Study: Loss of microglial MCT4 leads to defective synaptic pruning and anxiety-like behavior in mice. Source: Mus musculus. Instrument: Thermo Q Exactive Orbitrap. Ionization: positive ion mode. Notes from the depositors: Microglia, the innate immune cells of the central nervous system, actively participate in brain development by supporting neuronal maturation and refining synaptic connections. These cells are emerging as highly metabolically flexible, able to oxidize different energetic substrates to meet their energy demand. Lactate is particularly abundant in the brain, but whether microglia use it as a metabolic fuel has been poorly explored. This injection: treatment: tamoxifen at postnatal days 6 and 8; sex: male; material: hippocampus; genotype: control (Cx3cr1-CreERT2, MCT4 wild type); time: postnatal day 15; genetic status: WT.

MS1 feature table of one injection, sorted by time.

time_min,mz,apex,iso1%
1.79,85.067,7.6e4,-
1.79,222.016,6.9e4,-
1.79,202.126,6.6e4,-
1.79,149.988,5.6e4,-
1.79,400.035,5.4e4,-
1.79,157.994,5.4e4,-
1.79,183.982,4.6e4,-
1.79,86.097,4.4e4,-
1.79,136.062,4.4e4,-
1.80,154.985,2.8e5,-
1.80,150.996,6.5e4,-
1.80,119.014,4.8e4,-
1.80,155.974,3.7e4,-
1.80,180.045,6.8e5,-
1.80,299.149,6.8e5,18
1.80,68.993,6.3e5,-
1.80,135.081,5.6e5,-
1.80,218.064,2.8e5,-
1.80,181.015,2.2e5,-
1.80,165.076,2.1e5,-
1.80,197.551,1.4e5,-
1.80,157.006,1.1e5,-
1.80,139.999,7.7e4,-
1.80,468.309,7.1e4,-
1.80,110.009,7.0e4,-
1.80,188.958,6.5e4,-
1.80,202.159,6.2e4,-
1.80,133.530,5.8e4,-
1.80,199.181,5.6e4,-
1.80,145.986,5.2e4,-
1.80,190.958,5.1e4,-
1.80,130.050,4.8e4,-
1.80,257.168,4.8e4,-
1.80,247.167,4.8e4,-
1.80,89.002,4.7e4,-
1.80,227.011,4.5e4,-
1.80,181.993,4.0e4,-
1.80,187.127,4.0e4,-
1.80,143.082,3.3e4,-
1.80,234.170,3.2e4,-
1.81,194.115,4.7e5,-
1.81,146.981,4.7e5,-
1.81,213.142,4.6e5,-
1.81,213.983,4.2e5,-
1.81,223.988,4.0e5,-
1.81,194.022,3.4e5,-
1.81,199.015,2.4e5,-
1.81,180.022,2.3e5,-
1.81,260.022,1.5e5,-
1.81,124.544,1.4e5,-
1.81,119.025,1.2e5,-
1.81,198.017,1.1e5,-
1.81,183.010,9.8e4,-
1.81,195.020,9.0e4,-
1.81,119.523,8.8e4,-
1.81,109.101,7.9e4,-
1.81,165.983,7.7e4,-
1.81,108.023,7.5e4,-
1.81,207.018,7.5e4,-
1.81,226.012,6.4e4,-
1.81,140.068,6.0e4,-
1.81,303.059,5.3e4,-
1.81,355.876,4.7e4,-
1.81,154.977,4.5e4,-
1.82,110.016,4.9e5,-
1.82,172.133,4.0e5,-
1.82,132.531,3.7e5,-
1.82,154.984,2.4e5,-
1.82,129.536,1.1e5,-
1.82,110.027,9.3e4,-
1.82,155.107,8.8e4,-
1.82,124.059,4.3e4,-
1.82,67.996,4.1e4,-
1.82,169.123,3.9e4,-
1.82,89.060,3.5e4,-
1.82,87.044,3.0e4,-
1.82,131.035,1.6e5,-
1.82,163.991,8.6e4,-
1.82,170.961,4.0e4,-
1.83,197.021,3.0e5,-
1.83,81.045,2.0e5,-
1.83,116.107,1.8e5,-
1.83,310.162,9.9e4,48
1.83,179.014,9.0e4,-
1.83,132.035,8.5e4,-
1.83,302.305,5.6e4,-
1.83,100.112,4.3e4,-
1.83,114.558,4.2e4,-
1.83,125.096,4.0e4,-
1.83,211.132,3.8e4,-
1.83,122.964,3.7e4,-
1.83,151.131,3.5e4,-
1.83,133.033,3.5e4,-
1.83,205.017,2.6e5,-
1.83,154.985,2.4e5,-
1.83,139.999,5.5e4,-
1.84,181.123,3.6e4,-
1.84,193.122,2.7e4,-
1.85,68.993,2.9e5,-
1.85,438.298,1.3e5,26
1.85,390.207,1.3e5,-
1.85,218.121,1.1e5,-
1.85,115.075,9.0e4,-
1.85,73.047,5.1e4,-
1.85,230.248,3.4e4,-
1.85,132.048,3.1e4,-
1.85,190.072,1.9e5,-
1.85,372.244,1.0e5,-
1.85,400.272,8.0e4,-
1.85,149.045,5.0e4,-
1.86,415.261,1.5e5,-
1.86,296.147,1.1e5,44
1.86,410.762,8.4e4,-
1.86,104.107,6.6e4,-
1.86,480.309,5.2e4,-
1.86,424.777,4.4e4,-
1.86,546.352,4.0e4,-
1.86,116.053,3.7e4,-
1.86,520.340,3.6e4,-
1.86,86.097,3.3e4,-
1.86,666.361,3.3e4,-
1.86,128.107,2.7e4,-
1.86,221.994,2.3e4,-
1.87,84.508,8.8e4,-
1.87,392.259,4.4e4,-
1.87,423.263,4.1e4,-
1.87,84.619,4.0e4,-
1.87,518.322,3.7e4,-
1.87,329.316,3.7e4,-
1.87,516.307,3.1e4,-
1.87,428.771,3.8e4,-
1.88,443.756,3.6e4,89
1.88,101.071,4.9e5,-
1.88,81.521,4.3e5,-
1.88,526.293,3.5e5,30
1.88,544.340,3.0e5,36
1.88,257.222,2.6e5,-
1.88,494.324,2.5e5,23
1.88,68.993,1.8e5,-
1.88,299.633,1.0e5,-
1.88,290.610,8.7e4,-
1.88,332.331,8.3e4,-
1.88,115.073,7.1e4,-
1.88,454.293,6.0e4,-
1.88,274.625,5.4e4,-
1.88,401.727,5.1e4,-
1.88,179.071,4.0e4,-
1.88,407.259,4.0e4,-
1.88,258.279,3.9e4,-
1.88,353.145,3.6e4,-
1.88,854.569,3.0e4,-
1.88,288.641,2.3e4,-
1.89,496.340,3.6e5,28
1.89,524.371,3.2e5,30
1.89,419.250,2.1e5,29
1.89,432.764,1.9e5,-
1.89,399.770,1.9e5,-
1.89,502.293,1.7e5,33
1.89,84.508,1.4e5,-
1.89,522.356,1.2e5,40
1.89,420.764,1.2e5,53
1.89,804.552,1.2e5,63
1.89,464.314,1.1e5,34
1.89,570.283,9.7e4,-
1.89,102.066,9.3e4,-
1.89,426.358,8.7e4,38
1.89,274.274,8.2e4,-
1.89,90.507,7.6e4,-
1.89,117.066,7.6e4,-
1.89,415.763,7.0e4,-
1.89,84.619,6.6e4,-
1.89,86.951,6.4e4,-
1.89,530.324,5.8e4,-
1.89,478.330,5.6e4,-
1.89,413.780,5.6e4,-
1.89,423.770,5.5e4,-
1.89,766.538,4.3e4,-
1.89,402.735,4.3e4,-
1.89,611.339,3.9e4,-
1.89,831.572,3.5e4,-
1.89,335.221,3.4e4,-
1.89,308.091,3.1e4,-
1.89,132.066,2.3e4,-
1.89,354.933,2.5e4,-
1.89,81.070,2.5e4,-
1.90,409.260,2.2e4,-
1.90,414.735,2.0e4,-
1.90,98.984,6.9e5,-
1.90,140.011,6.2e5,-
1.90,205.060,2.5e5,-
1.90,127.016,1.5e5,-
1.90,228.136,8.7e4,-
1.90,100.112,2.7e4,-
1.90,787.546,2.1e4,-
1.90,747.575,1.9e4,-
1.91,81.520,2.1e5,-
1.91,97.076,1.4e5,-
1.91,834.600,7.8e4,48
1.91,406.759,7.6e4,-
1.91,216.142,7.2e4,-
